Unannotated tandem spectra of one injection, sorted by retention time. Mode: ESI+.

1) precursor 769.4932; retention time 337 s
145.102;3.8
199.147;3.5
213.164;5.0
245.151;5.6
259.169;3.2
279.229;30.9
280.231;4.1
337.250;5.2
355.262;100.0
356.267;29.8
357.273;3.9
359.178;3.5
373.273;81.0
374.276;20.2
391.281;8.0
751.474;3.1

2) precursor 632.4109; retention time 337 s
145.105;4.7
157.099;3.4
161.130;4.1
198.141;3.4
227.150;4.9
227.180;6.0
247.167;4.2
299.135;4.8
301.156;3.8
337.247;3.9
355.262;100.0
356.266;21.6
373.273;36.1
374.277;15.2
392.276;4.4
393.214;9.8
411.220;13.5
428.275;10.7
428.774;5.0
429.227;9.6
437.277;8.7
437.775;3.9
447.241;31.5
448.239;9.3
465.250;49.9
466.259;19.7
467.259;4.7
469.242;3.9
483.268;7.4
484.281;5.1
589.319;3.6
596.878;4.4
614.407;9.1
623.409;20.7
623.907;15.8
632.412;56.0

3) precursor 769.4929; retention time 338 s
161.132;3.7
185.132;4.3
213.163;3.8
245.153;4.3
279.231;26.0
280.234;4.9
337.253;4.0
355.262;100.0
356.267;26.4
373.272;74.1
374.278;19.3
391.283;6.3

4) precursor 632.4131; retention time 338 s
161.131;11.2
183.115;7.5
213.161;9.9
221.155;7.4
227.180;5.9
239.112;6.6
241.196;9.9
247.169;7.1
273.183;5.9
299.138;13.6
307.272;6.0
355.262;100.0
356.265;38.9
357.156;5.8
373.274;44.4
374.283;8.5
393.213;9.0
395.289;7.0
411.221;14.5
412.217;6.2
428.218;6.0
429.231;20.8
430.223;9.6
447.247;37.0
448.246;14.5
465.254;41.0
466.253;12.5
483.269;23.4
557.331;6.2
614.419;10.4
614.903;7.0
623.367;6.0
623.409;35.2
623.922;15.1
630.292;6.3
632.417;71.5

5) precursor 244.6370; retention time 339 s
86.107;3.4
131.090;3.4
143.063;3.1
145.098;4.4
159.050;3.1
164.076;3.7
168.077;3.3
170.080;8.2
174.077;3.2
177.086;3.3
184.092;3.3
195.029;3.4
196.093;5.8
206.116;3.6
211.145;4.3
215.120;11.5
217.071;3.8
224.124;45.2
225.280;3.3
233.129;58.2
236.964;3.0
238.991;3.4
242.135;100.0

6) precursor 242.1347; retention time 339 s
81.072;4.6
91.055;7.4
119.081;5.7
122.042;6.5
131.089;12.6
158.103;6.1
160.065;5.0
169.026;5.7
169.073;5.4
170.071;12.0
171.113;7.2
173.131;4.6
175.146;10.7
176.072;6.1
177.086;6.3
184.094;5.9
185.037;5.0
188.856;6.5
189.084;4.8
190.093;12.0
199.078;5.9
203.108;8.3
215.121;5.9
221.045;7.0
223.948;6.3
224.122;74.1
227.176;5.7
232.128;15.4
233.099;6.1
233.129;100.0
233.837;7.4
235.062;5.0
235.099;6.3
239.182;5.7
242.133;72.2

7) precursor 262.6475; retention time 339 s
107.087;4.9
113.983;6.6
131.973;4.9
133.013;6.4
135.095;6.1
144.070;5.7
157.006;5.7
161.190;6.4
169.070;9.8
175.027;6.2
176.070;6.6
183.081;7.0
184.094;5.1
190.080;6.2
199.148;7.4
201.099;6.2
203.061;6.8
205.058;5.9
206.106;7.2
215.050;5.7
215.116;18.0
217.074;5.3
222.143;5.3
224.126;63.7
231.102;7.8
232.112;6.4
233.131;68.2
233.169;6.2
233.271;6.4
242.135;100.0
243.139;5.1
251.076;10.7
251.138;14.6
254.144;21.7
254.198;5.1
261.140;5.3

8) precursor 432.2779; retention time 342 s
126.021;6.9
133.099;5.0
147.118;6.2
159.120;4.3
161.132;14.5
171.117;8.9
179.141;5.5
191.144;4.4
213.159;5.4
227.177;8.6
231.207;5.9
233.144;6.3
256.212;4.4
261.180;7.1
268.205;4.7
271.206;8.5
277.217;5.7
279.115;8.3
279.187;5.4
283.218;5.5
285.180;4.7
293.220;5.5
298.184;5.0
319.221;4.8
348.042;6.7
355.260;17.5
395.288;5.9
397.304;12.0
412.213;5.1
413.304;69.6
414.305;12.5
415.321;8.1
416.333;5.1
430.265;7.0
430.330;8.9
432.280;100.0

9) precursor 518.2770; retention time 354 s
162.113;5.1
241.125;4.4
260.222;3.8
269.181;4.5
277.042;4.5
369.426;4.0
372.010;3.9
395.224;18.8
396.221;8.8
402.341;3.8
413.239;35.3
414.238;12.2
415.240;8.8
431.184;6.6
431.244;62.4
432.257;5.5
433.251;5.1
443.359;3.8
447.243;7.5
449.257;63.4
450.262;21.8
451.263;3.9
453.182;3.8
465.253;8.2
467.265;49.2
468.280;9.2
477.255;10.8
478.232;5.5
486.276;5.6
495.260;100.0
496.265;18.8
499.264;5.6
513.296;4.0
515.258;6.9
516.232;6.2
516.341;5.1

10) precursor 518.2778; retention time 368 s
123.078;6.4
133.099;6.6
159.116;7.3
197.193;4.4
214.169;4.7
217.124;5.0
253.186;7.2
255.209;6.0
262.255;6.5
311.187;8.6
318.253;5.7
371.261;4.4
373.269;7.7
391.277;5.2
395.220;7.2
396.237;9.1
413.237;14.8
414.245;4.4
431.245;36.0
432.250;15.8
439.309;4.4
447.262;6.8
449.257;37.3
450.263;11.5
467.266;31.2
468.268;14.6
469.276;9.8
486.311;6.4
495.262;100.0
496.263;10.7
497.263;7.9
503.350;4.6
513.272;7.1
515.265;5.6
515.332;9.6
516.367;7.3

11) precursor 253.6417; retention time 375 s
81.070;41.1
85.064;24.7
105.072;72.6
133.063;79.4
139.070;24.7
139.915;37.0
150.048;38.4
157.103;46.6
168.029;37.0
171.120;27.4
189.097;35.6
192.106;47.9
198.078;28.8
200.010;32.9
211.043;21.9
213.867;24.7
215.079;16.4
215.119;26.0
217.156;43.8
223.116;35.6
224.122;100.0
229.072;38.4
229.246;21.9
232.116;41.1
235.163;67.1
238.179;37.0
239.198;75.3
245.131;32.9
247.084;39.7

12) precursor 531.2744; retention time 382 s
111.045;3.1
118.086;4.5
119.086;100.0
120.089;9.0
133.065;9.8
135.081;5.9
263.126;14.6
397.199;7.2
411.180;4.5
415.212;4.7
531.277;22.1

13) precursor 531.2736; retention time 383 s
118.088;6.9
119.085;100.0
120.090;14.4
133.064;12.8
135.080;3.5
263.126;15.0
307.117;3.6
397.199;6.3
411.178;3.9
415.209;6.4
531.275;20.9

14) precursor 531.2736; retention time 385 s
111.048;5.2
116.070;4.2
117.074;6.1
118.085;7.9
119.085;100.0
120.090;14.6
133.064;20.3
133.103;4.7
135.078;6.1
147.032;3.3
165.071;3.2
173.074;3.6
195.062;3.1
243.096;3.4
247.135;4.7
249.169;4.3
263.125;15.9
275.171;3.5
277.105;4.7
288.161;3.1
307.119;4.8
313.151;3.1
313.250;3.4
337.274;3.5
391.285;4.4
397.204;20.3
398.199;3.6
411.176;4.3
415.168;4.1
415.212;19.8
416.221;4.7
487.746;4.2
495.292;5.0
520.242;3.7
529.331;6.2
531.275;24.8

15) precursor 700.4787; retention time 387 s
238.252;6.0
250.250;4.1
268.263;100.0
269.265;17.7
286.273;81.3
287.280;14.1
415.211;3.3
437.191;4.9
700.483;14.7

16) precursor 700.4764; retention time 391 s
238.256;5.8
250.251;5.6
268.263;100.0
269.266;10.9
281.132;3.2
286.273;57.0
287.270;7.5
415.204;4.8
437.192;10.6
700.478;13.2

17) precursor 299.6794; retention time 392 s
85.031;9.1
95.084;11.9
107.088;10.4
111.041;10.1
117.073;10.1
119.084;9.4
129.056;22.3
129.087;10.7
135.081;16.2
135.119;18.0
136.934;10.1
147.065;12.2
159.115;15.9
160.073;16.5
162.064;9.1
172.880;8.8
187.174;11.0
196.112;9.8
205.118;14.9
206.112;11.3
215.120;12.5
224.129;10.1
229.138;10.1
237.222;10.1
238.141;25.6
241.877;10.1
247.144;35.1
256.148;100.0
259.148;10.1
265.153;61.0
266.155;9.4
280.258;18.3
283.171;12.8
286.164;8.8

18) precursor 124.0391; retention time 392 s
106.999;3.3
124.039;100.0

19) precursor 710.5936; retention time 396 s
282.277;7.0
300.288;10.4
318.299;100.0
319.302;21.2

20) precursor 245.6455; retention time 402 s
81.067;6.6
107.089;6.3
119.087;7.7
121.103;7.1
130.063;6.6
134.104;8.8
160.123;6.8
161.078;7.4
163.085;7.4
163.150;7.4
168.076;9.7
175.146;12.8
178.093;12.2
184.089;10.3
186.089;22.2
187.151;18.8
188.094;9.1
191.078;7.4
204.115;11.4
206.107;10.5
216.128;11.4
220.002;13.1
225.139;20.5
233.135;16.5
234.136;100.0
235.137;6.8
237.144;7.4
243.134;29.6
243.215;6.8

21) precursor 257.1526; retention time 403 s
81.070;9.7
93.072;7.8
121.100;4.4
144.066;5.2
165.094;4.7
170.076;4.9
171.084;5.1
179.088;5.3
184.089;8.8
188.099;4.9
189.042;5.3
198.112;4.4
199.066;6.3
203.057;8.6
203.122;4.4
216.128;8.7
224.123;8.3
225.130;73.9
226.136;6.1
227.863;4.4
229.074;5.0
233.129;15.9
234.137;100.0
236.848;4.6
236.894;4.4
237.141;49.5
238.157;4.4
243.142;39.9
245.137;5.6
246.145;65.3
247.145;4.7
255.149;25.7

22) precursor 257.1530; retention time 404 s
81.072;6.5
93.069;5.4
95.085;4.5
107.084;7.4
155.073;4.6
170.076;6.8
171.034;3.7
171.086;5.3
178.104;4.1
178.146;3.5
184.092;7.0
189.038;4.1
191.102;4.3
197.102;3.7
207.123;5.4
216.132;7.4
225.133;71.5
228.142;5.6
232.005;3.5
233.131;4.7
234.137;100.0
235.135;5.1
237.143;14.9
242.141;4.6
243.142;24.2
246.112;6.0
246.147;77.9
250.140;4.2
255.151;7.5

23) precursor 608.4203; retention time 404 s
133.103;3.2
161.130;3.2
163.147;5.3
195.134;3.1
203.176;3.0
215.178;4.6
247.165;4.5
261.181;4.7
275.200;3.0
357.278;88.3
358.281;19.2
359.283;3.8
394.270;2.9
395.224;14.3
411.263;4.4
413.235;21.1
414.243;3.8
421.784;3.2
429.228;3.6
431.246;28.3
432.251;7.7
433.244;3.0
447.240;7.3
449.256;44.1
450.259;10.4
451.267;3.5
467.266;14.7
468.272;5.8
590.415;3.0
599.417;6.9
599.914;7.1
608.420;100.0

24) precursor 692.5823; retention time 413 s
252.266;6.9
264.265;5.8
282.278;90.7
283.281;19.5
300.288;100.0
301.293;19.3

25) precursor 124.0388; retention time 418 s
123.055;14.2
124.039;100.0
124.064;3.6
124.087;23.0

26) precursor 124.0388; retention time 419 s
84.046;7.8
124.039;100.0

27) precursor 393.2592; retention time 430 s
96.047;2.3
111.082;2.2
115.977;1.9
123.077;2.4
135.115;2.9
136.934;1.8
147.115;1.8
153.999;2.0
161.127;2.2
211.099;2.1
213.046;2.3
221.142;1.8
245.218;1.9
259.126;2.4
263.075;2.1
264.256;3.1
268.087;1.7
268.161;2.0
270.135;2.4
271.191;1.8
276.123;1.9
299.282;1.9
310.280;1.7
326.966;1.7
329.667;2.4
338.268;2.9
345.276;2.7
358.279;2.8
361.252;2.4
364.153;2.0
373.277;1.7
375.283;2.5
377.318;2.9
391.243;49.1
391.329;6.8
393.259;100.0

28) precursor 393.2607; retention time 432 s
95.087;4.0
115.032;6.7
119.085;3.6
135.120;4.9
145.097;3.6
149.130;3.9
161.102;3.7
163.078;4.6
169.043;4.4
173.135;4.0
175.154;4.0
185.146;3.4
194.161;5.1
198.086;4.1
203.178;3.7
205.215;5.7
206.112;4.4
222.154;4.4
239.208;4.4
249.118;3.4
263.230;3.6
264.263;4.6
301.208;4.7
309.276;11.1
319.963;3.6
331.109;5.6
331.261;3.7
341.247;4.1
343.176;6.9
355.239;5.0
368.741;4.0
380.328;4.4
390.294;7.7
391.246;100.0
391.298;7.9
393.261;78.9

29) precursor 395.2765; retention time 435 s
86.099;3.4
100.073;4.8
101.065;4.3
113.057;3.8
117.036;3.8
137.095;5.1
151.075;4.6
161.062;3.7
167.072;6.1
175.149;4.0
191.183;3.4
194.109;4.3
195.133;4.0
197.132;4.9
203.101;3.5
213.086;4.9
221.124;3.8
229.203;4.3
235.192;3.8
243.116;5.1
244.083;4.0
291.163;3.7
296.171;4.1
322.826;6.1
323.243;3.8
329.202;3.4
365.651;5.1
371.201;4.1
371.812;4.1
376.289;3.4
383.221;5.5
385.793;5.1
388.237;4.0
393.192;7.1
393.258;50.7
395.275;100.0

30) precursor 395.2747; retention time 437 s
85.031;3.5
85.067;2.8
95.085;2.8
131.003;2.6
133.097;2.7
135.077;2.8
135.112;2.6
149.131;4.5
167.021;2.4
174.022;3.7
209.124;2.6
219.112;3.8
219.216;4.3
223.156;2.7
227.172;2.6
245.184;2.4
269.181;3.3
270.275;2.5
275.067;3.0
283.203;2.7
297.211;2.7
304.973;2.5
307.236;3.2
328.123;3.5
329.202;2.9
341.248;2.4
355.218;2.6
373.737;3.7
377.323;3.3
379.211;3.0
379.315;3.4
380.329;2.5
392.705;2.6
393.191;2.7
393.260;68.1
395.275;100.0

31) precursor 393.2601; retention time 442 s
117.068;4.9
120.090;4.3
121.074;6.0
121.099;4.3
122.104;5.5
145.097;4.3
148.931;6.8
161.131;4.4
169.102;6.6
189.134;4.4
201.129;6.8
212.194;5.3
215.179;3.9
236.114;5.3
238.224;7.2
244.139;5.3
250.253;4.3
273.213;4.4
275.167;4.3
276.327;4.1
287.925;5.3
290.139;4.9
337.211;6.6
343.687;5.1
345.194;4.1
347.145;5.1
356.262;6.0
358.962;5.5
367.177;5.3
368.167;5.6
373.276;8.2
374.265;4.6
382.231;4.3
391.244;41.2
391.277;14.5
393.257;100.0

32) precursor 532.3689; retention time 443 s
81.072;3.4
137.131;1.5
155.082;3.7
156.047;2.1
167.089;4.3
195.000;5.3
201.070;13.8
205.117;2.0
219.981;2.2
223.103;1.7
226.129;3.2
233.070;1.6
240.006;1.6
249.186;3.3
260.116;5.4
261.147;1.9
265.179;2.0
266.183;1.9
274.282;2.1
337.285;1.9
348.703;2.4
388.297;2.2
397.281;1.8
429.277;1.6
433.328;2.0
449.724;1.8
457.349;2.4
467.207;1.7
471.240;1.6
509.273;1.6
514.311;1.8
526.277;1.7
529.323;6.1
530.333;4.6
530.384;1.7
532.367;100.0

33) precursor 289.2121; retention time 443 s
88.041;26.7
118.905;19.8
136.935;48.9
159.080;20.6
161.965;19.1
172.943;21.4
177.124;19.8
184.073;48.1
187.108;22.1
188.002;24.4
190.954;19.8
192.091;31.3
192.960;32.1
205.102;25.2
210.963;22.9
215.046;28.2
223.046;22.1
229.084;19.8
231.008;24.4
253.115;24.4
255.858;19.1
256.133;77.1
257.152;23.7
264.831;31.3
265.130;31.3
268.145;22.9
270.148;22.9
279.141;26.0
287.197;18.3
289.213;100.0

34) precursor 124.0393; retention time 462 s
123.091;3.8
123.112;3.5
124.039;100.0
124.088;20.0

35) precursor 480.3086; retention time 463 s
86.098;9.0
98.985;2.8
104.107;62.6
125.000;16.9
166.063;6.5
181.027;12.0
184.073;56.0
185.076;3.8
216.059;3.2
240.098;13.7
308.293;8.8
309.294;2.7
313.274;34.7
339.287;85.0
340.290;23.3
341.295;2.7
419.252;4.2
425.338;2.7
443.349;5.1
462.297;32.1
463.301;7.9
480.313;100.0

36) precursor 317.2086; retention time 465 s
107.084;6.0
109.090;5.1
121.102;5.3
126.057;6.2
131.001;6.0
148.072;4.1
151.111;5.1
167.020;5.6
167.108;4.5
181.076;6.0
206.142;2.4
213.126;3.6
217.118;4.9
244.946;5.6
246.225;3.8
256.172;6.6
256.261;3.9
257.114;3.4
263.242;4.3
264.081;3.8
270.277;3.9
273.217;4.7
277.248;3.4
278.265;2.3
281.248;2.8
297.292;4.1
298.179;8.8
299.254;15.4
300.265;3.2
315.126;3.6
315.183;3.4
315.225;4.3
315.256;4.9
315.309;10.0
315.374;3.0
317.206;100.0

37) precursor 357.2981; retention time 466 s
81.071;26.6
83.088;29.0
95.087;43.9
109.102;29.0
111.081;13.3
121.101;42.3
133.100;30.6
134.104;12.9
135.114;38.7
147.117;53.6
150.130;19.4
161.086;14.5
165.161;37.5
173.115;14.1
175.149;27.4
209.156;15.7
219.173;23.4
221.226;14.5
245.227;100.0
246.230;21.0
247.241;75.0
258.141;13.7
263.234;61.3
265.250;100.0
266.251;31.4
277.204;12.5
279.228;12.5
301.145;15.7
310.313;13.3
327.116;19.0
337.264;19.0
338.276;18.5
339.290;47.6
340.229;13.7
340.281;22.6
357.294;86.3

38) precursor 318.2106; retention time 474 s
75.046;17.3
83.084;24.8
95.086;21.1
97.065;19.6
97.104;21.8
105.072;24.8
111.116;18.8
125.128;18.8
129.069;16.5
130.048;15.8
152.988;17.3
159.112;19.6
169.100;15.8
169.198;19.6
174.109;30.8
179.180;24.8
187.124;21.1
189.162;31.6
190.122;19.6
190.966;15.0
199.072;22.5
203.099;20.3
207.204;15.0
231.087;20.3
245.225;37.6
262.091;21.8
264.239;18.0
275.129;32.3
280.161;16.5
281.220;33.1
285.169;21.1
285.235;31.6
296.175;47.4
300.132;21.8
316.216;24.8
318.211;100.0

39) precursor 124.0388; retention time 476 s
107.062;1.7
124.039;100.0

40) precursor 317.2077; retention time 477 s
95.085;1.7
97.104;2.0
111.113;1.7
119.088;1.4
121.093;1.4
125.095;1.8
135.121;1.4
136.934;2.8
153.043;2.3
161.136;2.0
171.032;2.0
189.167;1.7
197.133;1.7
212.177;1.7
217.198;1.4
227.057;2.0
247.083;2.5
247.173;3.9
263.238;2.6
267.267;1.4
270.081;1.7
270.269;1.4
272.124;1.9
273.147;3.5
276.267;1.7
280.018;1.5
284.160;1.8
291.128;1.5
295.741;2.6
297.193;2.0
299.223;1.8
305.185;1.7
315.233;1.7
315.253;1.8
315.303;1.4
317.207;100.0

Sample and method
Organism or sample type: Mus musculus
MS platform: maXis
Preparation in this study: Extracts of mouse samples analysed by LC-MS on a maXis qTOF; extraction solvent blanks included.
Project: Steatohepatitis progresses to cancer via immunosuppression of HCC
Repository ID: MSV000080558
